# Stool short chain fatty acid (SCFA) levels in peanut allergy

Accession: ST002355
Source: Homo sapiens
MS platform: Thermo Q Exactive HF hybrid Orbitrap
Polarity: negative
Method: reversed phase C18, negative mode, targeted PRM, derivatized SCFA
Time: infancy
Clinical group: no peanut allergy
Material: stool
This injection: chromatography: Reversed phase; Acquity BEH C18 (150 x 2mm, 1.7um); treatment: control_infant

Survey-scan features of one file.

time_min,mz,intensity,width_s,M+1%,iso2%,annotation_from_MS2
4.05,375.844,1.3e5,4,-,-,
4.05,187.941,7.6e4,9,-,-,
4.05,443.832,4.7e4,6,-,-,
4.06,173.926,2.9e5,3,-,-,
4.06,290.854,1.4e5,3,11,-,
4.06,338.860,1.2e5,4,-,-,
4.06,246.887,1.0e5,4,-,-,
4.06,257.857,8.9e4,4,-,-,
4.06,216.854,8.3e4,3,-,-,
4.06,358.842,5.8e4,4,-,-,
4.06,406.847,5.4e4,4,-,-,
4.06,340.855,4.4e4,4,-,-,
4.06,392.847,3.9e4,14,-,-,
4.06,256.847,3.9e4,3,-,-,
4.06,174.926,3.9e4,3,-,-,
4.06,174.887,3.5e4,5,-,-,
4.06,314.875,3.1e4,5,-,-,
4.06,379.821,3.0e4,4,-,-,
4.06,311.834,3.0e4,3,-,-,
4.06,204.937,2.9e4,8,-,-,
4.07,184.916,2.7e5,5,-,-,
4.07,261.851,2.0e5,3,-,-,
4.07,236.930,1.3e5,94,-,-,
4.07,252.904,8.6e4,5,-,-,
4.07,189.921,7.7e4,3,-,-,
4.07,329.839,7.2e4,3,19,-,
4.07,163.897,7.2e4,3,-,-,
4.07,196.922,6.3e4,8,-,-,
4.07,340.860,5.4e4,4,-,-,
4.07,218.854,5.0e4,3,-,-,
4.07,333.895,3.9e4,7,-,-,
4.07,350.859,3.8e4,28,-,-,
4.07,185.916,3.7e4,4,-,-,
4.07,264.860,3.6e4,3,-,-,
4.07,379.840,3.6e4,7,-,-,
4.07,332.847,3.5e4,3,-,-,
4.07,224.921,3.3e4,26,-,-,
4.07,357.858,3.1e4,5,-,-,
4.07,474.835,3.0e4,4,-,-,
4.07,192.929,1.0e6,12,4,40,
4.07,260.917,4.5e5,16,5,40,
4.07,352.854,2.9e5,31,-,-,
4.07,299.920,2.6e5,11,-,-,
4.07,203.937,2.3e5,9,-,-,
4.07,309.857,1.7e5,7,-,-,
4.07,322.887,1.0e5,14,-,-,
4.07,208.934,7.3e4,26,-,-,
4.07,355.863,6.6e4,7,-,-,
4.07,311.852,6.5e4,7,-,-,
4.07,324.859,6.4e4,11,-,-,
4.07,199.899,5.6e4,7,-,-,
4.07,334.881,5.0e4,8,22,-,
4.07,208.931,4.9e4,31,-,-,
4.07,323.873,4.7e4,5,-,-,
4.07,342.856,4.7e4,4,-,-,
4.07,445.832,4.5e4,8,-,-,
4.07,257.919,4.5e4,15,-,-,
4.07,324.883,4.2e4,17,-,-,
4.07,209.919,4.1e4,13,-,-,
4.07,325.845,3.2e4,3,-,-,
4.08,205.936,1.4e5,27,-,-,
4.08,377.844,9.1e4,7,-,-,
4.08,348.860,7.4e4,10,-,-,
4.08,232.935,6.6e4,32,-,-,
4.08,221.903,5.4e4,10,-,-,
4.08,366.870,4.0e4,10,-,-,
4.08,229.937,5.3e4,7,-,-,
4.08,367.907,3.8e4,13,-,-,
4.08,209.935,3.3e4,24,-,-,
4.08,157.862,2.9e4,10,-,-,
4.09,207.931,2.2e6,35,-,-,
4.09,215.868,2.9e5,20,-,-,
4.09,197.902,2.0e5,16,-,-,
4.09,232.932,1.1e5,8,17,-,
4.09,416.847,6.8e4,9,-,-,
4.09,390.875,5.2e4,13,-,-,
4.09,189.870,4.3e4,13,-,-,
4.09,424.819,3.8e4,23,-,-,
4.09,225.897,3.3e5,39,-,-,
4.09,275.919,2.6e5,59,-,-,
4.09,179.936,1.4e5,23,-,-,
4.09,420.842,1.1e5,32,13,-,
4.09,239.903,1.1e5,82,-,-,
4.09,257.914,9.2e4,47,-,-,
4.09,247.924,7.3e4,24,-,-,
4.09,330.900,6.9e4,17,-,-,
4.09,253.955,6.0e4,52,-,-,
4.09,182.900,5.5e4,13,-,-,
4.09,320.865,5.2e4,9,-,-,
4.09,356.831,5.1e4,30,-,-,
4.09,181.931,4.0e4,24,-,-,
4.09,271.925,3.8e4,8,-,-,
4.09,219.863,3.4e4,15,-,-,
4.09,197.923,3.4e4,14,-,-,
4.09,162.893,3.1e4,17,-,-,
4.10,215.010,7.4e4,1,-,-,
4.10,301.919,4.2e4,69,-,-,
4.10,250.888,3.8e4,18,-,-,
4.10,209.927,1.6e5,106,-,-,
4.10,227.894,1.1e5,37,-,-,
4.10,343.907,6.5e4,27,-,-,
4.10,241.892,5.6e4,44,-,-,
4.11,285.909,3.7e5,100,-,-,
4.11,217.865,1.9e5,17,-,-,
4.11,232.003,1.9e5,5,-,-,
4.11,328.904,1.7e5,17,-,-,
4.11,187.873,7.0e4,14,-,-,
4.11,275.880,5.9e4,59,-,-,
4.11,339.913,5.2e4,10,-,-,
4.11,271.922,5.8e4,52,-,-,
4.11,325.902,4.3e4,26,-,-,
4.12,237.930,5.7e4,83,-,-,
4.12,335.892,4.8e4,67,-,-,
4.13,241.883,6.5e4,54,-,-,
4.14,265.851,3.4e4,15,-,-,
4.14,291.884,5.0e4,39,-,-,
4.14,427.859,4.1e4,56,-,-,
4.14,337.890,3.0e4,31,-,-,
4.15,396.892,6.1e4,18,-,-,
4.15,331.933,6.0e4,97,-,-,
4.15,488.830,4.5e4,28,-,-,
4.15,265.890,3.8e4,45,-,-,
4.15,345.902,3.1e4,101,-,-,
4.17,259.910,3.2e4,56,-,-,
4.17,252.917,6.1e4,76,-,-,
4.18,303.914,5.3e5,99,-,-,
4.18,226.918,4.5e4,102,-,-,
4.18,281.950,3.0e5,100,5,-,
4.18,371.902,2.7e5,100,-,-,
4.18,164.947,1.5e5,155,-,-,
4.18,353.897,1.4e5,99,-,-,
4.18,207.837,1.3e5,31,-,-,
4.18,205.840,1.2e5,31,-,-,
4.18,235.944,6.2e4,58,-,-,
4.19,359.872,5.4e4,48,-,-,
4.19,297.901,4.2e4,76,-,-,
4.19,209.834,4.0e4,31,-,-,
4.19,309.880,3.1e4,42,-,-,
4.20,349.938,7.3e4,99,-,-,
4.21,375.879,3.5e4,102,-,-,
4.23,365.884,1.2e5,96,-,-,
4.23,186.929,4.3e4,104,-,-,
4.25,421.884,6.6e4,99,-,-,
4.26,215.010,5.8e4,3,-,-,
4.29,361.873,3.7e4,65,-,-,
4.29,215.010,5.7e4,2,-,-,
4.30,197.963,7.4e4,85,-,-,
4.32,172.941,3.8e4,244,-,-,
4.33,254.917,3.7e4,150,-,-,
4.34,248.900,3.2e4,124,-,-,
4.35,224.999,4.7e4,96,-,-,
4.38,180.923,1.2e5,48,-,-,
4.38,215.010,4.1e4,2,-,-,
4.44,218.982,5.2e4,76,-,-,
4.44,170.944,8.4e4,99,-,-,
4.45,157.011,1.6e5,100,-,-,
4.47,400.101,6.7e4,5,21,-,
4.47,215.010,6.2e4,1,-,-,
4.47,233.947,5.1e4,46,-,-,
4.48,182.921,5.0e4,34,-,-,
4.52,266.090,1.0e5,4,13,-,
4.53,234.912,3.4e4,100,-,-,
4.59,215.010,6.2e4,4,-,-,
4.60,178.815,3.3e4,88,-,-,
4.60,433.872,5.6e4,100,-,-,
4.72,210.052,7.0e4,4,10,-,
4.73,238.932,7.9e4,40,-,-,
4.73,215.010,4.1e4,3,-,-,
4.75,229.988,3.3e4,4,-,-,
4.81,215.868,7.7e4,29,-,-,
4.84,182.921,4.6e4,18,-,-,
4.84,215.010,4.0e4,1,-,-,
4.85,191.946,9.8e4,167,-,-,
4.88,215.010,4.4e4,1,-,-,
5.03,215.010,5.3e4,1,-,-,
5.04,357.085,1.5e6,3,17,2,
5.04,393.062,5.6e4,3,19,35,
5.04,493.060,4.9e4,3,18,-,
5.04,425.072,2.4e5,3,19,3,
5.04,403.090,3.7e4,3,23,-,
5.04,194.057,3.1e4,5,-,-,
5.05,420.081,4.8e4,3,20,-,
5.09,215.010,3.6e4,1,-,-,
5.14,182.921,4.1e4,9,-,-,
5.16,393.037,4.9e4,4,-,-,
5.17,263.079,2.8e6,4,12,1,
5.17,331.067,3.0e5,4,13,-,
5.17,399.054,7.7e4,4,16,-,
5.17,299.056,5.6e4,4,13,40,
5.17,264.076,4.3e4,4,-,-,
5.17,326.075,1.5e5,4,13,-,
5.17,180.923,1.0e5,23,-,-,
5.17,408.002,5.4e4,3,-,-,
5.17,360.978,4.6e4,3,11,62,
5.17,377.072,3.8e4,4,-,-,
5.23,182.921,3.4e4,4,-,-,
5.31,182.921,3.4e4,5,-,-,
5.36,187.007,3.5e4,3,-,-,
5.36,238.083,6.2e4,4,13,-,
5.41,180.923,8.9e4,8,-,-,
5.42,182.921,3.2e4,11,-,-,
5.46,224.068,1.7e5,3,10,-,
5.52,308.126,1.2e5,4,-,-,
5.52,276.933,5.0e4,10,-,-,
5.53,226.997,5.4e4,6,-,-,
5.53,218.015,3.4e4,8,-,-,
5.54,180.041,2.9e6,9,8,1,
5.54,216.018,9.6e4,8,-,-,
5.54,180.923,8.1e4,11,-,-,
5.54,248.029,7.1e4,7,-,-,
5.54,294.035,3.7e4,9,-,-,
5.54,277.940,3.4e4,9,-,-,
5.54,278.930,3.3e4,8,-,-,
5.55,215.010,3.1e4,2,-,-,
5.55,181.038,3.4e4,9,-,-,
5.55,243.037,1.5e5,10,-,-,
5.58,252.063,4.2e4,4,-,-,
5.59,382.090,2.1e5,4,17,-,
5.59,414.116,6.2e4,4,18,-,
5.62,182.921,3.0e4,6,-,-,
5.63,335.083,3.2e4,3,-,-,
5.64,226.997,5.2e4,2,-,-,
5.65,238.083,5.9e4,4,-,-,
5.66,273.064,3.4e4,3,-,-,
5.67,197.027,1.5e5,1,-,-,
5.68,192.929,1.0e5,9,-,-,
5.68,154.069,3.1e4,2,-,-,
5.70,321.942,3.2e4,8,-,-,
5.71,197.124,4.2e5,3,9,-,
5.72,395.160,2.7e5,5,17,-,
5.72,299.002,6.6e4,6,-,-,
5.72,265.064,2.3e5,6,-,-,
5.72,236.053,1.1e5,6,-,-,
5.72,178.025,9.1e4,5,-,-,
5.72,277.003,2.9e4,6,-,-,
5.73,260.072,9.2e5,7,9,2,
5.73,431.137,1.1e5,6,21,-,
5.73,197.075,5.7e7,6,9,1,
5.73,233.053,3.3e6,6,10,33,
5.73,409.987,2.8e5,7,15,-,
5.73,341.999,2.2e5,6,12,-,
5.73,153.052,1.1e5,3,-,-,
5.73,154.069,7.9e4,5,-,-,
5.73,295.965,5.7e4,9,-,-,
5.73,477.974,4.9e4,6,-,-,
5.73,448.072,3.9e4,4,-,-,
5.73,450.072,3.8e4,3,-,-,
5.73,296.973,3.4e4,8,-,-,
5.73,297.001,3.2e4,4,-,-,
5.74,198.073,6.3e5,6,-,-,
5.74,331.970,6.7e4,6,-,-,
5.74,151.051,4.1e4,5,-,-,
5.74,150.019,2.9e4,3,-,-,
5.74,196.070,5.8e5,6,-,-,
5.74,243.082,5.3e5,6,11,-,
5.74,311.069,3.2e5,8,12,-,
5.74,195.054,1.8e5,6,14,-,
5.74,392.141,1.2e5,5,-,-,
5.74,158.978,1.1e5,211,-,-,
5.74,406.968,9.9e4,5,-,-,
5.74,293.967,9.7e4,9,-,-,
5.74,294.975,7.1e4,5,-,-,
5.74,152.046,7.0e4,5,-,-,
5.74,428.118,5.8e4,6,-,-,
5.74,285.093,5.0e4,5,-,-,
5.74,176.960,4.8e4,238,-,-,
5.74,433.134,4.7e4,5,-,-,
5.74,281.109,4.1e4,6,-,-,
5.74,234.050,3.9e4,6,-,-,
5.74,153.063,3.7e4,5,-,-,
5.74,232.046,3.5e4,6,-,-,
5.74,323.938,3.1e4,7,-,-,
5.75,240.063,1.3e5,6,-,-,
5.75,287.108,9.7e4,5,-,-,
5.75,226.997,6.3e4,12,-,-,
5.75,262.045,6.2e4,6,-,-,
5.75,295.044,4.8e4,6,-,-,
5.75,295.053,4.3e4,5,-,-,
5.75,338.980,7.2e4,5,-,-,
5.75,199.076,4.9e4,5,-,-,
5.75,273.093,3.3e4,5,-,-,
5.76,431.127,3.6e4,5,-,-,
5.76,393.145,3.6e4,4,-,-,
5.76,194.057,1.9e7,6,9,1,
5.76,230.034,1.0e6,6,8,32,
5.76,197.126,3.4e5,3,-,-,
5.76,178.949,8.2e4,55,-,-,
5.76,332.056,5.2e4,3,-,-,
5.76,279.001,3.4e4,8,-,-,
5.76,396.052,3.3e4,3,-,-,
5.76,257.053,2.5e5,7,-,-,
5.76,330.095,5.9e4,3,-,-,
5.77,157.011,1.2e5,136,-,-,
5.77,284.089,4.5e4,4,-,-,
5.78,197.124,2.3e5,2,-,-,
5.78,308.051,1.0e5,7,-,-,
5.78,197.025,1.5e5,2,-,-,
5.79,205.936,6.3e4,45,-,-,
5.80,194.010,7.4e4,2,-,-,
5.81,496.083,1.4e5,3,19,-,
5.81,382.090,3.0e6,3,15,2,
5.81,450.078,3.4e5,3,17,3,
5.81,248.032,2.9e5,3,13,-,
5.81,364.080,2.3e5,3,19,-,
5.81,418.067,2.1e5,3,18,31,
5.81,445.086,1.3e5,3,18,-,
5.81,428.096,6.7e4,3,20,-,
5.81,481.007,6.3e4,3,19,-,
5.82,246.052,4.2e4,3,-,-,
5.83,305.065,3.7e4,6,-,-,
5.86,226.997,4.9e4,3,-,-,
5.88,182.921,2.9e4,4,-,-,
5.89,252.099,4.2e4,3,-,-,
5.92,197.902,4.9e4,66,-,-,
5.94,404.086,9.0e4,4,20,-,
5.94,377.067,6.6e4,4,20,30,
5.95,455.083,3.7e4,4,22,-,
5.95,341.090,6.9e5,4,18,2,
5.95,387.096,2.2e5,3,19,-,
5.95,409.077,1.1e5,3,15,-,
5.98,322.069,6.5e4,3,16,-,
5.99,414.116,5.1e4,3,19,-,
5.99,293.126,4.5e4,3,19,-,
6.00,226.997,5.3e4,12,-,-,
6.02,215.868,3.1e4,63,-,-,
6.03,308.053,3.9e4,3,-,-,
6.03,215.010,3.3e4,2,-,-,
6.08,233.954,2.5e5,3,7,-,
6.08,247.924,3.0e4,69,-,-,
6.09,266.079,1.2e5,3,14,-,
6.11,194.057,6.4e4,10,-,-,
6.13,353.147,2.7e5,3,15,-,
6.13,194.924,4.5e4,13,-,-,
6.13,389.124,3.2e4,3,17,26,
6.13,182.921,3.1e4,25,-,-,
6.13,416.143,3.0e4,3,16,-,
6.14,154.014,8.9e4,4,-,-,
6.18,171.066,3.3e4,64,-,-,
6.19,321.114,7.5e4,3,16,7,
6.20,419.013,6.3e4,3,15,81,
6.23,353.959,4.8e4,3,-,-,
6.24,257.068,1.0e6,3,12,1,C12H9N4O3-
6.24,325.056,3.8e4,3,19,-,
6.24,355.957,3.7e4,3,-,-,
6.24,320.064,5.8e4,3,16,-,
6.24,194.924,4.4e4,6,-,-,
6.25,215.010,3.1e4,1,-,-,
6.28,194.924,4.0e4,3,-,-,
6.35,287.024,9.6e4,3,16,5,
6.36,205.936,5.3e4,34,-,-,
6.42,197.963,6.6e4,42,-,-,
6.44,292.058,3.9e4,3,16,-,
6.48,264.063,2.1e5,3,15,-,
6.52,252.099,3.0e4,3,12,-,
6.52,226.997,5.6e4,34,-,-,
6.61,238.083,3.2e4,3,13,-,
6.61,197.076,6.0e4,5,-,-,
6.62,170.944,7.9e4,66,-,-,
6.63,192.929,1.1e5,63,-,-,
6.69,197.076,5.6e4,5,-,-,
6.73,432.237,4.5e4,3,-,-,
6.73,386.232,3.4e4,3,20,-,
6.74,449.228,5.1e4,3,23,-,
6.76,226.997,5.0e4,32,-,-,
6.77,187.097,1.2e5,26,-,-,
6.79,197.076,5.3e4,59,-,-,
6.84,252.063,5.3e4,4,13,-,
6.84,206.057,1.1e5,3,10,-,
6.84,212.098,4.3e4,1,-,-,
6.86,240.929,3.8e4,235,-,-,
6.86,325.118,3.9e4,3,-,-,
6.88,213.159,4.5e5,2,13,-,
6.88,213.047,2.4e5,4,-,-,
6.88,192.928,1.0e5,6,-,-,
6.88,164.947,1.0e5,4,-,-,
6.88,205.936,5.1e4,13,-,-,
6.89,327.098,3.2e5,6,17,-,
6.89,309.995,1.2e5,7,-,-,
6.89,311.993,8.8e4,6,-,-,
6.89,170.944,7.3e4,4,-,-,
6.89,311.003,6.0e4,5,-,-,
6.89,447.156,4.6e4,4,-,-,
6.89,293.031,4.0e4,5,-,-,
6.89,212.281,3.6e4,4,-,-,
6.89,337.970,3.4e4,6,-,-,
6.89,313.030,3.2e4,5,-,-,
6.89,482.128,3.2e4,5,-,-,
6.90,276.100,1.1e6,5,12,1,
6.90,303.136,1.0e5,5,-,-,
6.90,250.078,5.8e4,4,-,-,
6.90,153.052,3.6e4,4,-,-,
6.90,289.121,3.5e4,4,-,-,
6.90,313.001,3.5e4,5,-,-,
6.90,213.104,7.6e7,4,9,1,
6.90,249.081,4.9e6,5,11,33,
6.90,214.101,8.1e5,5,9,-,
6.90,259.110,7.7e5,4,11,-,
6.90,281.092,3.3e5,5,14,-,
6.90,358.027,2.5e5,4,11,-,
6.90,463.193,2.4e5,4,16,29,
